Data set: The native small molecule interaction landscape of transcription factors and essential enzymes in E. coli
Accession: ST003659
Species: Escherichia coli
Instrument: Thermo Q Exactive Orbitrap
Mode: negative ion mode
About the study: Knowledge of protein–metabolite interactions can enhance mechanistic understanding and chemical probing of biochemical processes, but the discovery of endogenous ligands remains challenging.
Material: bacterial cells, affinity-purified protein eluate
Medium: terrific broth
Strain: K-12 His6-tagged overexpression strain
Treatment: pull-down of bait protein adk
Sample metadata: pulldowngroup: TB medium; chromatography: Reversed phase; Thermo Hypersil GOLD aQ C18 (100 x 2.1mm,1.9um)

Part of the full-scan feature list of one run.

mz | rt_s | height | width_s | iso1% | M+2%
250.144 | 310 | 1.8e4 | 14 | - | -
285.170 | 310 | 1.6e4 | 9 | - | -
215.009 | 310 | 1.5e4 | 15 | - | -
116.042 | 310 | 1.4e4 | 10 | - | -
270.904 | 312 | 3.0e4 | 33 | - | -
118.040 | 312 | 2.8e4 | 318 | - | -
166.993 | 312 | 2.6e4 | 6 | - | -
180.841 | 312 | 2.6e4 | 33 | - | -
132.866 | 312 | 2.4e4 | 82 | - | -
249.097 | 312 | 2.0e4 | 18 | - | -
341.160 | 312 | 1.9e4 | 34 | - | -
256.155 | 312 | 1.9e4 | 5 | - | -
157.013 | 312 | 1.7e4 | 47 | - | -
281.139 | 312 | 1.7e4 | 27 | - | -
195.138 | 312 | 1.7e4 | 36 | - | -
221.066 | 312 | 1.6e4 | 13 | - | -
271.228 | 312 | 1.6e4 | 23 | - | -
147.047 | 312 | 1.5e4 | 9 | - | -
180.998 | 312 | 1.4e4 | 14 | - | -
307.139 | 312 | 1.4e4 | 14 | - | -
214.858 | 313 | 3.0e4 | 27 | - | -
207.050 | 313 | 2.5e4 | 216 | - | -
116.961 | 313 | 2.5e4 | 62 | - | -
139.050 | 313 | 1.8e4 | 20 | - | -
271.082 | 313 | 1.4e4 | 18 | - | -
177.055 | 314 | 2.3e4 | 275 | - | -
180.066 | 314 | 2.0e4 | 27 | - | -
196.024 | 314 | 1.5e4 | 14 | - | -
217.853 | 315 | 6.0e4 | 24 | - | -
116.893 | 315 | 2.9e4 | 81 | - | -
290.893 | 315 | 2.3e4 | 27 | - | -
309.170 | 315 | 1.8e4 | 22 | - | -
194.988 | 315 | 1.7e4 | 29 | - | -
209.154 | 315 | 1.6e4 | 17 | - | -
218.851 | 315 | 1.6e4 | 6 | - | -
193.049 | 315 | 1.4e4 | 10 | - | -
247.170 | 317 | 1.8e4 | 30 | - | -
343.176 | 317 | 1.8e4 | 28 | - | -
256.846 | 318 | 3.7e4 | 20 | - | -
172.974 | 318 | 2.6e4 | 159 | - | -
240.087 | 320 | 4.9e4 | 18 | - | -
255.160 | 320 | 2.2e4 | 72 | - | -
278.828 | 320 | 1.9e4 | 15 | - | -
300.810 | 320 | 1.8e4 | 15 | - | -
343.139 | 320 | 1.5e4 | 19 | - | -
178.902 | 322 | 8.6e4 | 94 | - | -
144.102 | 322 | 1.9e4 | 14 | - | -
137.096 | 322 | 1.6e4 | 25 | - | -
233.190 | 322 | 1.6e4 | 10 | - | -
134.067 | 323 | 2.9e4 | 19 | - | -
158.992 | 323 | 1.9e4 | 55 | - | -
165.091 | 323 | 1.8e4 | 13 | - | -
149.079 | 323 | 1.6e4 | 13 | - | -
270.215 | 323 | 1.5e4 | 18 | - | -
107.016 | 324 | 1.9e4 | 29 | - | -
156.920 | 326 | 6.1e4 | 160 | - | -
387.202 | 326 | 1.7e4 | 30 | - | -
325.165 | 326 | 1.4e4 | 6 | - | -
244.874 | 327 | 5.7e4 | 112 | - | -
125.034 | 327 | 1.7e4 | 48 | - | -
343.212 | 327 | 1.5e4 | 5 | - | -
350.838 | 329 | 2.5e4 | 42 | - | -
284.867 | 331 | 5.0e4 | 53 | - | -
285.207 | 331 | 2.3e4 | 5 | - | -
237.134 | 331 | 2.0e4 | 94 | - | -
241.870 | 331 | 1.6e4 | 27 | - | -
211.170 | 331 | 1.5e4 | 8 | - | -
202.108 | 331 | 1.5e4 | 11 | - | -
311.186 | 332 | 1.3e5 | 8 | - | -
179.074 | 332 | 1.1e5 | 6 | - | -
215.164 | 332 | 6.1e4 | 8 | - | -
206.897 | 332 | 1.8e4 | 18 | - | -
324.859 | 333 | 1.9e4 | 30 | - | -
293.175 | 333 | 1.6e4 | 11 | - | -
305.124 | 333 | 1.5e4 | 9 | - | -
150.008 | 334 | 3.0e4 | 84 | - | -
201.039 | 334 | 1.6e4 | 9 | - | -
212.092 | 336 | 1.8e4 | 48 | - | -
190.980 | 336 | 1.7e4 | 29 | - | -
277.144 | 337 | 7.8e4 | 6 | - | -
256.926 | 337 | 2.7e4 | 38 | - | -
456.803 | 337 | 2.5e4 | 37 | - | -
134.972 | 337 | 1.9e4 | 13 | - | -
221.118 | 338 | 1.7e4 | 34 | - | -
139.050 | 338 | 1.6e4 | 10 | - | -
334.896 | 340 | 1.1e5 | 36 | - | -
390.831 | 340 | 3.5e4 | 44 | - | -
223.097 | 340 | 1.8e4 | 17 | - | -
202.952 | 340 | 1.7e4 | 18 | - | -
612.796 | 340 | 1.6e4 | 13 | - | -
400.867 | 341 | 7.7e4 | 32 | - | -
184.967 | 341 | 6.1e4 | 36 | - | -
140.977 | 341 | 3.5e4 | 37 | - | -
546.824 | 341 | 2.9e4 | 24 | - | -
299.186 | 341 | 2.8e4 | 38 | - | -
134.046 | 341 | 2.0e4 | 11 | - | -
311.150 | 341 | 1.5e4 | 19 | - | -
440.860 | 342 | 4.3e4 | 30 | - | -
362.890 | 342 | 1.9e4 | 25 | - | -
327.145 | 342 | 1.5e4 | 11 | - | -
188.938 | 343 | 8.2e4 | 43 | - | -
160.083 | 343 | 4.2e4 | 20 | - | -
166.956 | 343 | 3.3e4 | 36 | - | -
161.063 | 343 | 3.0e4 | 59 | - | -
188.100 | 343 | 1.9e4 | 27 | - | -
165.091 | 343 | 1.6e4 | 22 | - | -
207.102 | 343 | 1.4e4 | 9 | - | -
244.985 | 345 | 1.1e5 | 14 | - | -
180.988 | 345 | 7.4e4 | 24 | - | -
190.954 | 345 | 3.9e4 | 46 | - | -
206.949 | 345 | 2.4e4 | 28 | - | -
269.175 | 345 | 2.2e4 | 89 | - | -
296.919 | 346 | 2.6e4 | 33 | - | -
170.035 | 346 | 1.9e4 | 5 | - | -
389.181 | 346 | 1.8e4 | 11 | - | -
144.073 | 346 | 1.7e4 | 80 | - | -
121.069 | 346 | 1.5e4 | 10 | - | -
181.035 | 346 | 1.5e4 | 8 | - | -
230.946 | 346 | 1.5e4 | 13 | - | -
506.831 | 347 | 2.8e4 | 25 | - | -
293.175 | 347 | 1.4e4 | 15 | - | -
122.966 | 348 | 1.1e5 | 39 | - | -
294.903 | 348 | 5.2e4 | 39 | - | -
147.080 | 348 | 2.7e4 | 19 | - | -
163.078 | 348 | 2.5e4 | 63 | - | -
285.170 | 348 | 1.4e4 | 8 | - | -
244.905 | 350 | 1.9e4 | 28 | - | -
144.974 | 351 | 2.3e4 | 39 | - | -
150.063 | 351 | 1.6e4 | 15 | - | -
235.118 | 352 | 2.1e4 | 42 | - | -
253.082 | 352 | 1.7e4 | 9 | - | -
189.127 | 352 | 1.6e4 | 5 | - | -
139.050 | 353 | 1.9e4 | 24 | - | -
387.202 | 356 | 1.8e4 | 18 | - | -
170.035 | 356 | 1.7e4 | 15 | - | -
225.025 | 356 | 1.6e4 | 14 | - | -
311.150 | 356 | 1.5e4 | 8 | - | -
145.068 | 357 | 2.2e4 | 89 | - | -
194.988 | 357 | 1.9e4 | 29 | - | -
134.046 | 357 | 1.7e4 | 9 | - | -
237.113 | 359 | 3.3e4 | 15 | - | -
125.034 | 359 | 1.5e4 | 13 | - | -
271.191 | 360 | 4.5e4 | 11 | - | -
171.977 | 360 | 3.3e4 | 197 | - | -
150.956 | 360 | 2.4e4 | 122 | - | -
210.040 | 360 | 1.8e4 | 22 | - | -
221.066 | 360 | 1.8e4 | 9 | - | -
196.024 | 360 | 1.7e4 | 14 | - | -
155.946 | 361 | 5.1e4 | 215 | - | -
271.155 | 361 | 1.8e4 | 20 | - | -
125.899 | 362 | 1.6e5 | 42 | - | -
144.054 | 362 | 2.3e4 | 37 | - | -
195.138 | 362 | 2.1e4 | 48 | - | -
144.990 | 362 | 1.8e4 | 32 | - | -
174.954 | 364 | 5.6e4 | 147 | - | -
135.029 | 364 | 5.4e4 | 191 | - | -
165.003 | 364 | 2.3e4 | 144 | - | -
227.985 | 364 | 1.7e4 | 19 | - | -
133.013 | 365 | 1.6e5 | 225 | - | -
130.991 | 365 | 2.2e4 | 24 | - | -
137.096 | 365 | 1.8e4 | 11 | - | -
181.035 | 365 | 1.8e4 | 11 | - | -
261.098 | 366 | 2.2e4 | 67 | - | -
195.050 | 366 | 1.9e4 | 44 | - | -
166.992 | 367 | 6.4e4 | 10 | - | -
172.974 | 367 | 1.9e4 | 26 | - | -
166.983 | 369 | 3.0e4 | 184 | - | -
158.992 | 369 | 2.2e4 | 14 | - | -
212.092 | 369 | 2.1e4 | 21 | - | -
230.985 | 370 | 1.1e5 | 9 | - | -
235.953 | 370 | 6.2e4 | 26 | - | -
270.207 | 370 | 5.9e4 | 5 | - | -
294.982 | 370 | 5.2e4 | 9 | - | -
208.934 | 370 | 3.9e4 | 79 | - | -
401.327 | 370 | 2.6e4 | 314 | - | -
271.228 | 370 | 1.8e4 | 8 | - | -
191.019 | 371 | 6.8e4 | 39 | - | -
163.024 | 371 | 3.9e4 | 163 | - | -
176.935 | 371 | 3.1e4 | 21 | - | -
313.931 | 371 | 3.1e4 | 23 | - | -
261.222 | 371 | 2.4e4 | 248 | - | -
193.034 | 371 | 2.3e4 | 24 | - | -
281.139 | 371 | 1.8e4 | 16 | - | -
210.113 | 371 | 1.7e4 | 25 | - | -
223.097 | 371 | 1.6e4 | 18 | - | -
327.181 | 372 | 7.4e4 | 9 | - | -
297.170 | 372 | 3.8e4 | 49 | - | -
295.155 | 372 | 2.9e4 | 6 | - | -
158.089 | 372 | 2.4e4 | 290 | - | -
219.050 | 372 | 2.0e4 | 11 | - | -
186.040 | 374 | 3.0e4 | 106 | - | -
118.997 | 374 | 2.8e4 | 94 | - | -
157.013 | 374 | 2.1e4 | 23 | - | -
193.090 | 375 | 1.1e5 | 6 | - | -
209.118 | 375 | 2.0e4 | 24 | - | -
350.860 | 376 | 8.7e4 | 31 | 31 | -
270.904 | 376 | 6.0e4 | 57 | - | -
130.086 | 376 | 5.6e4 | 331 | - | -
300.018 | 376 | 3.8e4 | 52 | - | -
176.894 | 376 | 3.6e4 | 88 | - | -
